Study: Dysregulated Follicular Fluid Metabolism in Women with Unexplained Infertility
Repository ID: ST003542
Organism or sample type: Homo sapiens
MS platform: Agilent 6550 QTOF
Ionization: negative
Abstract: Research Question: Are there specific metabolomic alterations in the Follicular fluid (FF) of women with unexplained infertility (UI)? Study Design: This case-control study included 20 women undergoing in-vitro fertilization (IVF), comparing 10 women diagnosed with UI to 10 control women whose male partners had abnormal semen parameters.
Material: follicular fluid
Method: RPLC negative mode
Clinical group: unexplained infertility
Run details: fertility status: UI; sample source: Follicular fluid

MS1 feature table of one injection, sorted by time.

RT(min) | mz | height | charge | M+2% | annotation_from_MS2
10.60 | 607.4901 | 8.6e3 | - | - |
10.60 | 619.4685 | 5.8e3 | - | - |
10.60 | 533.4543 | 5.8e3 | 1 | - |
10.60 | 643.4660 | 4.7e3 | - | - |
10.60 | 488.9655 | 4.3e3 | - | - |
10.67 | 557.4570 | 1.3e5 | 1 | - |
10.67 | 609.5079 | 2.7e4 | 1 | - |
10.67 | 635.5223 | 1.9e4 | 1 | - |
10.67 | 645.4841 | 1.6e4 | 1 | - |
10.67 | 505.3345 | 1.5e4 | 1 | - |
10.67 | 671.4967 | 1.4e4 | 1 | - |
10.67 | 707.4876 | 1.3e4 | 1 | - |
10.67 | 803.0661 | 1.0e4 | 1 | - |
10.67 | 624.4151 | 4.0e3 | - | - |
10.75 | 572.4836 | 1.5e5 | - | - |
10.75 | 709.5049 | 1.4e5 | 1 | 36 |
10.75 | 574.4845 | 5.7e4 | - | - |
10.75 | 559.4708 | 5.6e4 | 1 | - |
10.75 | 659.5109 | 3.0e4 | 1 | - |
10.75 | 719.5291 | 1.2e4 | - | - |
10.75 | 626.4276 | 4.2e3 | - | - |
10.82 | 735.5224 | 4.0e5 | 1 | - |
10.82 | 685.5279 | 6.2e4 | 1 | - |
10.82 | 611.5240 | 3.8e4 | 1 | 10 |
10.82 | 647.4982 | 2.3e4 | 1 | 39 |
10.82 | 637.5373 | 1.3e4 | 1 | - |
10.82 | 761.5326 | 1.0e4 | - | - |
10.87 | 737.5357 | 7.0e5 | 1 | 39 |
10.87 | 687.5438 | 1.0e5 | 1 | 9 |
10.87 | 571.4966 | 1.0e5 | - | - |
10.87 | 762.5089 | 5.2e4 | - | - |
10.87 | 723.5198 | 4.3e4 | 1 | 30 |
10.87 | 465.3036 | 1.8e4 | 1 | 11 |
10.87 | 714.5072 | 1.8e4 | 1 | - | PE 34:2, C39H74NO8P [M-H]-
10.87 | 561.4850 | 1.6e4 | 1 | - |
10.94 | 747.5412 | 1.0e5 | - | - |
10.94 | 722.5136 | 4.2e4 | - | - |
10.94 | 763.5351 | 3.0e4 | - | - |
10.94 | 764.5269 | 3.0e4 | - | - |
10.94 | 814.5154 | 1.8e4 | 1 | - |
10.94 | 698.5088 | 7.6e3 | 1 | - |
10.94 | 493.3350 | 6.1e3 | - | - |
10.94 | 713.5552 | 4.1e3 | - | - |
10.99 | 599.5276 | 1.0e5 | 1 | 36 |
10.99 | 745.5189 | 9.6e4 | - | - |
10.99 | 746.5176 | 7.6e4 | - | - |
10.99 | 769.5179 | 5.2e4 | 1 | 64 |
10.99 | 749.5359 | 4.5e4 | - | - |
10.99 | 842.6247 | 1.3e4 | - | - |
10.99 | 716.5208 | 8.8e3 | - | - |
10.99 | 807.5044 | 7.3e3 | - | - |
10.99 | 674.5104 | 5.0e3 | - | - |
10.99 | 717.5154 | 4.5e3 | - | - |
11.05 | 766.5389 | 1.0e5 | 1 | 20 |
11.05 | 833.5188 | 8.3e4 | 1 | - |
11.05 | 857.5186 | 8.1e4 | 1 | - |
11.05 | 790.5332 | 3.7e4 | 1 | - |
11.05 | 859.5312 | 3.7e4 | 1 | - |
11.05 | 883.5328 | 2.6e4 | 1 | - |
11.05 | 721.5151 | 2.5e4 | - | - |
11.05 | 627.4753 | 1.3e4 | 1 | - |
11.05 | 881.5178 | 1.2e4 | 1 | - |
11.05 | 654.5568 | 9.5e3 | 1 | - |
11.05 | 651.4747 | 8.7e3 | 1 | - |
11.05 | 860.6354 | 4.7e3 | - | - |
11.05 | 809.5205 | 3.8e3 | - | - |
11.11 | 742.5391 | 5.9e4 | 1 | 24 |
11.11 | 844.6415 | 5.9e4 | 1 | - |
11.11 | 835.5326 | 4.9e4 | 1 | 13 |
11.11 | 750.5421 | 4.8e4 | 1 | 23 |
11.11 | 818.6242 | 4.6e4 | 1 | 35 |
11.11 | 680.5738 | 3.9e4 | 1 | - |
11.11 | 729.5217 | 2.2e4 | 1 | 62 |
11.11 | 774.5409 | 1.9e4 | 1 | 71 |
11.11 | 653.4881 | 1.8e4 | 1 | - |
11.11 | 629.4887 | 1.8e4 | 1 | 33 |
11.11 | 627.5585 | 1.8e4 | - | - |
11.11 | 753.5252 | 1.2e4 | 1 | 52 |
11.11 | 726.5404 | 1.1e4 | - | - |
11.11 | 629.5519 | 9.7e3 | 1 | - |
11.11 | 862.6478 | 9.6e3 | 1 | 54 |
11.11 | 834.6346 | 7.1e3 | - | - |
11.11 | 700.5254 | 7.1e3 | - | - |
11.11 | 542.5055 | 6.3e3 | - | - |
11.11 | 677.4890 | 5.5e3 | - | - |
11.11 | 703.5057 | 4.6e3 | 1 | - |
11.16 | 816.5328 | 4.0e5 | 1 | 59 |
11.16 | 682.5902 | 1.6e5 | 1 | - |
11.16 | 840.5323 | 1.2e5 | 1 | 84 |
11.16 | 826.5601 | 8.2e4 | 1 | - |
11.16 | 846.6536 | 7.0e4 | 1 | 36 |
11.16 | 656.5722 | 3.8e4 | 1 | 42 |
11.16 | 850.5583 | 2.5e4 | 1 | - |
11.16 | 700.5992 | 9.5e3 | 1 | - |
11.16 | 705.5171 | 7.0e3 | 1 | 39 |
11.16 | 810.5322 | 5.8e3 | - | - |
11.16 | 679.4998 | 5.0e3 | - | - |
11.16 | 733.5393 | 4.6e3 | - | - |
11.16 | 702.5425 | 3.9e3 | - | - |
11.22 | 885.5517 | 6.9e5 | 1 | 19 |
11.22 | 792.5332 | 4.3e5 | 1 | 57 |
11.22 | 861.5509 | 2.2e5 | 1 | 20 |
11.22 | 802.5594 | 1.1e5 | 1 | - | C43H81NO10P-
11.22 | 670.5900 | 2.3e4 | 1 | 42 |
11.22 | 702.6106 | 7.6e3 | - | - |
11.22 | 570.5368 | 7.6e3 | - | - |
11.22 | 866.5483 | 6.6e3 | 1 | - |
11.22 | 812.5561 | 5.0e3 | - | - |
11.29 | 684.6034 | 1.6e5 | 1 | - |
11.29 | 828.5710 | 4.8e4 | 1 | - |
11.29 | 909.5493 | 2.1e4 | 1 | - | C49H83O13P [M-H]-
11.29 | 687.6077 | 2.0e4 | - | - |
11.29 | 852.5708 | 1.6e4 | 1 | - |
11.29 | 788.5436 | 1.6e4 | 1 | - |
11.29 | 911.5619 | 1.5e4 | 1 | - |
11.29 | 778.5560 | 1.2e4 | 1 | - |
11.29 | 800.5375 | 1.1e4 | 1 | - |
11.29 | 838.5716 | 4.9e3 | 1 | - |
11.35 | 804.5701 | 4.1e4 | 1 | 17 |
11.35 | 765.5635 | 2.2e4 | - | - |
11.35 | 769.5406 | 8.6e3 | - | - |
11.35 | 712.6318 | 4.8e3 | - | - |
11.42 | 854.5906 | 4.5e4 | 1 | - |
11.42 | 878.5879 | 8.1e3 | 1 | - |
11.42 | 715.5728 | 4.2e3 | - | - |
11.50 | 844.5629 | 2.5e5 | 1 | 51 |
11.50 | 820.5617 | 2.5e5 | 1 | 41 |
11.50 | 830.5870 | 5.0e4 | 1 | 20 |
11.50 | 868.5616 | 4.0e4 | 1 | 71 |
11.50 | 834.7076 | 2.7e4 | 1 | 80 |
11.50 | 843.6114 | 1.2e4 | - | - |
11.50 | 791.5802 | 8.3e3 | - | - |
11.50 | 771.5679 | 7.4e3 | 1 | - |
11.50 | 780.5611 | 6.2e3 | 1 | 37 |
11.50 | 812.7123 | 5.3e3 | - | - |
11.50 | 811.7087 | 4.6e3 | - | - |
11.50 | 880.5996 | 4.5e3 | - | - |
11.56 | 410.2201 | 1.1e4 | 1 | - |
11.63 | 819.6125 | 2.7e4 | - | - |
11.73 | 946.8289 | 1.7e4 | 1 | 56 |
11.73 | 944.8157 | 1.4e4 | 1 | - |
11.73 | 920.8130 | 8.1e3 | - | - |
11.73 | 970.8291 | 4.8e3 | - | - |
11.79 | 845.6273 | 6.3e4 | - | - |
11.79 | 738.9486 | 4.3e3 | - | - |
11.79 | 688.9509 | 4.3e3 | - | - |
11.89 | 788.9453 | 5.2e3 | - | - |
11.91 | 986.7558 | 6.9e3 | 1 | - |
11.91 | 960.7409 | 6.0e3 | 1 | - |
11.91 | 838.9415 | 5.0e3 | - | - |
11.91 | 888.9382 | 4.6e3 | - | - |
11.97 | 938.9346 | 4.3e3 | - | - |
12.01 | 988.7706 | 6.0e3 | 1 | - |
12.01 | 988.9307 | 4.0e3 | - | - |
12.47 | 833.6269 | 1.2e4 | 1 | - |
12.47 | 857.6706 | 7.4e3 | 1 | - |
12.51 | 847.6449 | 1.8e5 | 1 | - |
12.51 | 821.6265 | 6.1e4 | 1 | 38 |
12.51 | 771.6354 | 5.0e3 | 1 | - |
12.61 | 797.6510 | 1.2e4 | 1 | - |
12.77 | 666.0579 | 2.5e4 | - | - |
12.77 | 667.0499 | 1.3e4 | 1 | - |
12.86 | 905.6019 | 1.3e4 | 1 | - |
12.86 | 282.9866 | 5.9e3 | - | - |
12.86 | 410.9979 | 5.7e3 | - | - |
12.86 | 605.0082 | 4.9e3 | - | - |
12.86 | 515.0070 | 4.8e3 | - | - |
12.86 | 270.9877 | 4.4e3 | - | - |
12.93 | 835.6433 | 3.0e4 | 1 | 41 |
12.93 | 521.0051 | 4.8e3 | - | - |
12.93 | 659.0128 | 4.4e3 | - | - |
12.93 | 559.0084 | 4.4e3 | - | - |
12.93 | 613.0100 | 4.3e3 | - | - |
12.93 | 697.0159 | 4.1e3 | - | - |
12.93 | 751.0173 | 4.0e3 | - | - |
12.99 | 849.6560 | 1.4e5 | 1 | 29 |
12.99 | 513.0052 | 4.9e3 | - | - |
12.99 | 567.0068 | 4.7e3 | - | - |
12.99 | 691.0151 | 4.0e3 | - | - |
13.05 | 545.0065 | 5.3e3 | - | - |
13.05 | 471.0022 | 5.2e3 | - | - |
13.05 | 637.0109 | 4.9e3 | - | - |
13.05 | 655.0111 | 4.8e3 | - | - |
13.05 | 623.0091 | 4.8e3 | - | - |
13.05 | 625.0101 | 4.6e3 | - | - |
13.05 | 561.0085 | 4.6e3 | - | - |
13.05 | 635.0121 | 4.4e3 | - | - |
13.05 | 609.0109 | 4.3e3 | - | - |
13.05 | 599.0086 | 4.2e3 | - | - |
13.05 | 653.0125 | 4.1e3 | - | - |
13.05 | 721.0158 | 4.1e3 | - | - |
13.11 | 799.6660 | 6.8e3 | - | - |
13.11 | 615.0108 | 5.4e3 | - | - |
13.11 | 459.0016 | 5.2e3 | - | - |
13.11 | 511.0041 | 5.1e3 | - | - |
13.11 | 597.0100 | 5.0e3 | - | - |
13.11 | 631.0077 | 4.5e3 | - | - |
13.11 | 665.0157 | 4.4e3 | - | - |
13.11 | 673.0130 | 4.4e3 | - | - |
13.11 | 657.0118 | 4.3e3 | - | - |
